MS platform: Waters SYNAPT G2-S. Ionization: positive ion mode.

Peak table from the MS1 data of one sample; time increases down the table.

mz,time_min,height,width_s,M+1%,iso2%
523.046,4.34,5.3e2,8,-,-
687.132,4.34,5.2e2,6,-,-
276.158,4.34,4.6e2,7,-,-
536.164,4.34,4.6e2,5,34,-
179.005,4.35,2.6e3,6,-,-
332.133,4.35,1.8e3,15,21,-
100.075,4.37,1.4e3,4,-,-
432.100,4.37,7.2e2,8,-,-
170.063,4.39,5.2e2,7,-,-
305.303,4.40,7.7e2,18,-,-
274.078,4.40,6.2e2,14,-,-
268.300,4.40,6.0e2,19,-,-
514.533,4.42,1.4e3,18,-,-
120.102,4.42,8.2e2,5,-,-
230.129,4.42,6.5e2,3,-,-
274.118,4.44,2.2e3,3,21,-
218.138,4.44,1.2e3,7,-,-
152.071,4.44,7.7e2,10,-,-
239.139,4.44,5.6e2,7,-,-
284.330,4.44,5.1e2,25,-,-
550.627,4.44,4.8e2,17,-,-
159.113,4.46,1.1e3,4,-,-
215.118,4.46,6.6e2,11,-,-
240.268,4.46,6.4e2,20,-,-
239.141,4.46,5.5e2,6,-,-
164.071,4.47,2.4e3,21,-,-
458.471,4.47,1.5e3,21,29,-
168.149,4.47,1.1e3,5,-,-
684.208,4.47,5.1e2,9,-,-
114.091,4.49,1.5e3,6,-,-
148.097,4.49,7.5e2,13,-,-
758.220,4.49,6.7e2,13,-,-
181.097,4.49,6.1e2,5,-,-
180.088,4.49,5.4e2,6,-,-
120.044,4.49,5.3e2,15,-,-
284.332,4.49,4.9e2,18,-,-
228.170,4.51,1.0e3,4,-,-
515.535,4.51,6.9e2,10,-,-
210.113,4.51,6.4e2,5,-,-
213.123,4.51,5.6e2,8,-,-
435.127,4.51,5.4e2,11,33,-
773.063,4.51,4.9e2,6,-,-
211.144,4.52,6.3e2,6,-,-
832.238,4.52,6.0e2,8,70,61
283.122,4.52,5.2e2,12,-,-
183.112,4.52,5.1e2,8,-,-
326.086,4.54,1.0e3,11,25,-
486.502,4.54,9.0e2,22,-,-
305.186,4.54,8.8e2,7,-,-
206.117,4.54,8.7e2,5,-,-
241.154,4.54,5.7e2,10,-,-
414.006,4.54,4.6e2,9,-,-
133.076,4.56,1.5e3,16,17,-
100.076,4.56,7.1e2,7,-,-
685.201,4.56,6.4e2,24,-,-
318.190,4.56,4.6e2,7,-,-
237.159,4.56,4.6e2,7,-,-
174.112,4.58,2.2e3,9,-,-
150.056,4.58,1.9e3,12,14,-
133.032,4.58,1.4e3,9,-,-
160.037,4.58,1.1e3,10,-,-
124.024,4.60,8.3e2,10,-,-
303.070,4.60,7.8e2,8,-,-
319.200,4.60,7.7e2,8,-,-
136.039,4.60,7.6e2,13,-,-
116.047,4.60,7.0e2,8,-,-
239.138,4.62,6.6e2,8,-,-
473.084,4.62,6.3e2,9,-,-
226.155,4.64,2.0e3,4,-,-
209.128,4.64,1.9e3,4,-,-
341.026,4.64,1.5e3,5,-,-
416.010,4.64,4.9e2,6,-,-
198.052,4.66,2.5e3,6,11,10
388.939,4.66,1.5e3,4,-,-
462.880,4.66,9.1e2,4,-,-
280.950,4.66,6.1e2,4,-,-
390.938,4.66,6.0e2,3,-,-
584.892,4.66,4.9e2,5,-,-
176.875,4.67,2.3e3,9,-,-
323.947,4.67,2.0e3,6,-,-
756.811,4.67,1.7e3,5,-,-
278.952,4.67,1.6e3,6,-,-
780.846,4.67,1.3e3,4,15,61
376.928,4.67,1.1e3,10,-,-
658.835,4.67,8.2e2,6,-,-
560.854,4.67,7.4e2,5,-,-
325.945,4.67,6.7e2,6,-,-
682.868,4.67,6.1e2,5,-,-
355.045,4.67,5.1e2,7,-,-
675.846,4.67,4.7e2,3,-,-
218.943,4.67,4.6e2,8,-,-
421.923,4.69,2.3e3,6,19,37
695.814,4.69,2.2e3,21,-,-
301.908,4.69,2.0e3,11,-,-
758.807,4.69,9.4e2,6,-,-
666.758,4.69,9.0e2,14,31,60
392.906,4.69,8.1e2,12,-,-
815.828,4.69,7.5e2,5,-,-
178.873,4.69,6.8e2,8,-,-
404.998,4.69,6.4e2,10,24,-
719.854,4.69,5.7e2,6,-,-
414.895,4.69,4.6e2,11,-,-
399.885,4.71,1.7e3,15,-,-
791.794,4.71,1.4e3,17,-,-
296.029,4.71,1.1e3,6,-,-
725.801,4.71,1.0e3,4,-,-
519.900,4.71,8.9e2,6,-,-
512.873,4.71,8.5e2,9,-,-
813.831,4.71,7.6e2,6,-,-
316.920,4.71,7.0e2,8,-,-
307.045,4.71,5.3e2,6,-,-
126.037,4.72,6.1e2,4,-,-
610.850,4.74,9.0e2,9,-,-
597.837,4.74,7.0e2,18,-,-
398.888,4.74,5.1e2,13,-,-
770.891,4.76,1.0e3,15,-,-
444.162,4.76,8.5e2,16,27,-
669.866,4.76,5.6e2,14,-,-
772.887,4.76,5.0e2,16,-,-
604.776,4.76,4.7e2,19,-,-
574.933,4.78,5.9e2,9,-,-
482.118,4.79,2.3e3,12,16,16
137.943,4.81,2.0e3,19,-,-
789.794,4.81,1.8e3,20,-,-
348.877,4.83,4.7e2,7,-,-
346.879,4.84,1.7e3,7,-,-
140.936,4.87,6.7e2,17,-,-
238.914,4.89,2.1e3,16,-,-
791.783,4.89,5.7e2,10,40,-
533.847,4.92,1.7e3,16,-,-
534.842,4.92,1.7e3,13,19,-
827.793,4.94,5.0e2,11,-,-
139.942,4.94,4.7e2,11,-,-
451.112,4.96,5.8e2,5,-,-
176.875,4.98,2.2e3,5,-,-
392.905,4.98,1.5e3,5,-,-
376.928,4.98,1.4e3,5,30,41
394.905,4.98,5.9e2,3,-,-
278.951,4.99,2.5e3,6,23,30
560.858,4.99,2.1e3,4,-,-
462.880,4.99,1.7e3,4,-,-
658.833,4.99,1.3e3,4,-,-
660.833,4.99,6.3e2,6,-,-
760.802,4.99,5.2e2,3,-,-
294.928,4.99,4.9e2,6,-,-
625.851,5.01,1.2e3,4,-,-
288.015,5.01,1.2e3,10,-,-
821.804,5.01,1.0e3,4,-,-
541.952,5.01,9.3e2,7,-,-
216.978,5.01,9.2e2,10,-,-
212.068,5.01,7.7e2,9,-,-
179.982,5.01,7.4e2,9,-,-
723.828,5.01,6.7e2,3,-,-
240.268,5.01,6.0e2,10,-,-
242.080,5.01,5.1e2,5,-,-
160.097,5.03,1.9e3,10,-,-
690.843,5.03,1.6e3,9,15,-
250.036,5.03,9.6e2,6,-,-
293.030,5.03,8.3e2,9,-,-
164.995,5.03,7.2e2,15,-,-
267.110,5.04,2.0e3,8,-,-
444.163,5.04,1.2e3,15,29,-
483.136,5.04,6.0e2,11,-,-
486.502,5.04,5.6e2,13,-,-
368.900,5.04,5.2e2,11,-,-
182.058,5.06,1.4e3,8,-,-
239.139,5.06,5.2e2,8,-,-
139.050,5.06,5.1e2,9,-,-
304.300,5.08,1.6e3,11,31,-
271.060,5.08,1.4e3,5,-,-
692.840,5.08,8.2e2,11,32,-
337.089,5.08,7.4e2,16,-,-
514.533,5.08,6.7e2,12,-,-
368.967,5.08,6.7e2,7,-,-
242.078,5.08,6.1e2,8,-,-
226.144,5.08,5.1e2,12,-,-
205.998,5.10,1.5e3,9,-,-
199.107,5.10,1.3e3,6,-,-
212.079,5.10,1.3e3,7,-,-
262.164,5.10,1.2e3,8,-,-
363.008,5.10,1.2e3,7,-,-
241.154,5.10,1.1e3,11,-,-
511.899,5.10,1.0e3,11,-,-
779.149,5.10,8.1e2,9,76,65
674.869,5.10,6.1e2,11,-,-
509.022,5.10,5.6e2,4,-,-
124.087,5.10,4.8e2,12,-,-
458.471,5.11,9.2e2,12,-,-
145.049,5.11,7.4e2,11,-,-
144.102,5.11,6.8e2,12,-,-
451.962,5.11,6.3e2,11,-,-
104.071,5.11,5.6e2,7,-,-
130.086,5.14,1.9e3,10,-,-
303.071,5.14,1.3e3,13,-,-
141.066,5.14,1.3e3,15,-,-
228.145,5.14,1.0e3,5,-,-
340.102,5.14,8.5e2,14,20,-
248.149,5.14,7.6e2,10,-,-
164.071,5.14,5.9e2,10,-,-
143.030,5.14,5.7e2,14,-,-
489.913,5.14,5.5e2,9,-,-
124.024,5.16,1.6e3,14,-,-
414.003,5.16,9.6e2,8,-,-
326.948,5.16,7.9e2,10,-,-
212.103,5.16,7.7e2,13,-,-
181.134,5.16,7.1e2,6,-,-
163.978,5.16,6.6e2,10,-,-
416.041,5.16,5.3e2,4,-,-
209.117,5.16,5.0e2,15,-,-
128.018,5.16,4.7e2,15,-,-
487.062,5.18,1.7e3,4,-,-
108.011,5.18,1.4e3,15,-,-
414.007,5.18,9.1e2,9,-,-
539.021,5.18,7.3e2,7,-,-
325.139,5.18,7.0e2,11,-,-
189.018,5.18,6.7e2,11,-,-
191.107,5.18,5.2e2,7,-,-
163.969,5.18,5.1e2,11,-,-
227.129,5.19,4.9e2,12,-,-
245.150,5.19,4.7e2,14,-,-
348.930,5.21,1.7e3,12,-,-
273.018,5.21,5.0e2,3,-,-
293.063,5.21,4.9e2,16,-,-
332.956,5.23,1.8e3,4,-,-
458.472,5.23,7.0e2,7,33,-
233.134,5.23,5.8e2,7,-,-
148.004,5.23,5.1e2,6,-,-
325.053,5.24,2.0e3,6,35,-
316.982,5.24,1.9e3,4,-,-
363.009,5.24,1.7e3,7,13,-
304.300,5.24,1.6e3,5,26,-
411.161,5.24,1.6e3,7,24,-
136.940,5.24,7.2e2,6,-,-
149.021,5.24,6.4e2,8,-,-
354.031,5.24,5.2e2,5,-,-
595.973,5.26,1.9e3,14,-,-
349.966,5.26,1.8e3,4,-,-
513.970,5.26,1.3e3,3,-,-
398.984,5.26,1.2e3,4,-,-
562.991,5.26,8.8e2,4,-,-
300.946,5.26,8.0e2,3,-,-
792.966,5.26,7.4e2,3,-,-
223.055,5.26,6.6e2,6,-,-
480.989,5.26,6.2e2,4,-,-
546.953,5.26,6.1e2,7,-,-
206.042,5.26,5.1e2,9,-,-
514.535,5.26,5.0e2,8,-,-
239.101,5.26,4.9e2,4,-,-
174.014,5.26,4.6e2,6,-,-
329.007,5.28,2.1e3,9,-,-
120.966,5.28,2.1e3,11,-,-
247.004,5.28,1.8e3,9,-,-
262.982,5.28,1.5e3,8,-,-
739.021,5.28,1.3e3,11,-,-
261.081,5.28,1.2e3,4,-,-
657.019,5.28,1.0e3,12,-,-
754.999,5.28,9.7e2,8,30,-
575.016,5.28,9.5e2,7,-,-
447.132,5.28,7.7e2,5,-,-
162.014,5.28,6.8e2,7,-,-
784.977,5.30,2.0e3,11,-,-
508.989,5.30,1.3e3,7,-,-
292.959,5.30,1.3e3,11,-,-
841.984,5.30,1.3e3,8,-,-
366.975,5.30,1.2e3,10,-,-
590.994,5.30,1.0e3,12,-,-
672.996,5.30,9.7e2,6,23,-
837.003,5.30,8.7e2,6,-,-
361.049,5.30,7.9e2,4,-,-
457.109,5.30,6.2e2,3,-,-
426.986,5.30,6.1e2,10,-,-
760.970,5.30,6.0e2,12,-,-
818.972,5.30,5.9e2,10,-,-
326.020,5.30,5.3e2,4,-,-
493.012,5.31,1.7e3,8,31,-
821.026,5.31,1.4e3,7,37,24
759.981,5.31,1.0e3,13,-,-
731.994,5.31,6.1e2,6,-,-
678.476,5.31,5.5e2,8,-,-
769.003,5.31,4.6e2,9,65,-
114.032,5.31,4.6e2,6,-,-
718.976,5.33,8.3e2,9,-,-
800.981,5.33,6.9e2,8,-,-
740.027,5.33,5.4e2,9,64,-
500.992,5.33,5.0e2,12,-,-
226.045,5.35,1.8e3,8,23,-
494.035,5.35,8.0e2,6,-,-
218.088,5.35,6.4e2,9,-,-
814.004,5.35,5.8e2,9,-,-
830.989,5.35,5.7e2,7,-,-
785.984,5.35,5.4e2,7,-,-
390.051,5.35,5.0e2,5,-,-
736.971,5.35,4.6e2,10,-,-
761.517,5.36,1.1e3,9,-,-
456.965,5.36,6.8e2,11,-,-
846.016,5.36,5.1e2,11,-,-
690.990,5.36,4.9e2,13,-,-
636.973,5.38,1.0e3,9,-,-
256.053,5.38,8.4e2,6,-,-
548.071,5.38,7.1e2,4,-,-
829.008,5.38,6.3e2,13,38,-
420.060,5.38,5.3e2,5,-,-
719.477,5.38,4.8e2,9,-,-
816.053,5.41,1.1e3,7,-,-
256.067,5.41,9.9e2,6,-,-
720.017,5.41,8.9e2,6,69,-
773.000,5.41,6.5e2,12,-,-
835.015,5.43,1.8e3,6,29,-
488.047,5.43,1.6e3,5,-,-
652.052,5.43,1.6e3,5,13,-
793.510,5.43,1.5e3,6,57,-
752.511,5.43,1.4e3,6,47,-
677.976,5.43,1.3e3,15,-,-
734.057,5.43,1.3e3,6,-,-
717.048,5.43,6.3e2,6,-,-
628.471,5.43,5.5e2,6,-,-
816.069,5.43,5.5e2,6,-,-
649.059,5.43,5.5e2,12,-,-
185.030,5.44,1.6e3,8,-,-
785.006,5.44,1.6e3,5,35,-
635.047,5.44,1.5e3,5,-,-
126.022,5.44,1.5e3,5,-,-
349.965,5.44,1.2e3,4,-,-
185.960,5.44,1.1e3,3,-,-
767.967,5.44,8.0e2,7,-,-
309.055,5.44,7.7e2,4,-,-
718.159,5.44,6.3e2,6,-,-
513.971,5.44,6.2e2,6,54,-
800.996,5.44,5.5e2,8,-,-
428.188,5.46,2.5e3,6,-,-
450.171,5.46,2.3e3,6,28,-
203.053,5.46,1.5e3,7,-,-
322.119,5.46,8.4e2,18,-,-
554.156,5.46,7.3e2,7,-,-
595.042,5.46,7.1e2,7,-,-
603.960,5.46,6.5e2,8,-,-
472.152,5.46,6.4e2,10,-,-
532.174,5.46,5.6e2,4,-,-
664.997,5.46,5.0e2,14,-,-
669.470,5.46,4.6e2,12,-,-
359.030,5.48,2.5e3,3,-,-
702.973,5.48,2.3e3,5,19,-
292.959,5.48,2.1e3,6,-,-
263.074,5.48,1.9e3,6,-,-
545.017,5.48,1.8e3,3,-,-
605.039,5.48,1.6e3,3,-,-
177.014,5.48,1.4e3,4,-,-
463.015,5.48,1.3e3,3,-,-
119.008,5.48,1.1e3,3,-,-
523.034,5.48,8.6e2,3,-,-
687.045,5.48,8.0e2,6,-,-
374.963,5.48,8.0e2,7,-,-
299.009,5.48,7.8e2,8,-,-
675.048,5.48,7.2e2,9,-,-
837.011,5.48,6.3e2,12,-,-
821.042,5.48,6.2e2,10,-,-
248.149,5.48,5.8e2,6,-,-
128.954,5.50,2.2e3,7,-,-
338.020,5.50,1.9e3,6,-,-
397.056,5.50,1.8e3,6,-,-
538.968,5.50,1.7e3,5,-,-
467.162,5.50,1.7e3,4,-,-
643.065,5.50,1.4e3,6,22,-
511.040,5.50,1.3e3,7,-,-
620.973,5.50,1.3e3,6,-,-
502.025,5.50,1.1e3,5,-,-
370.051,5.50,1.1e3,5,-,-
276.092,5.50,1.1e3,12,-,-
315.054,5.50,1.1e3,8,-,-
489.145,5.50,1.1e3,4,-,-
748.034,5.50,1.0e3,5,24,-
223.055,5.50,1.0e3,9,-,-
606.010,5.50,1.0e3,4,-,-
584.028,5.50,9.6e2,5,-,-
561.062,5.50,9.3e2,5,-,-
291.094,5.50,8.5e2,7,-,-
725.067,5.50,8.1e2,7,-,-
779.036,5.50,7.9e2,8,-,-
349.037,5.50,7.6e2,10,-,-
481.153,5.50,7.1e2,4,-,-
451.019,5.50,6.4e2,9,-,-
479.060,5.50,6.4e2,4,-,-
830.041,5.50,6.3e2,7,-,-
602.039,5.50,6.1e2,5,-,-
373.051,5.50,5.8e2,13,-,-
673.006,5.50,5.3e2,5,-,-
361.051,5.50,4.8e2,5,-,-
348.069,5.50,4.8e2,6,-,-
221.051,5.50,4.7e2,9,-,-
174.014,5.51,2.2e3,6,-,-
277.999,5.51,1.6e3,5,-,-
195.996,5.51,1.4e3,5,-,-
524.006,5.51,1.1e3,4,-,-
675.040,5.51,9.7e2,5,-,-
256.017,5.51,8.6e2,4,-,-
339.102,5.51,7.8e2,7,-,-
442.005,5.51,7.4e2,4,-,-
299.071,5.51,7.1e2,5,-,-
205.056,5.51,7.1e2,12,-,-
757.047,5.51,6.3e2,12,-,-
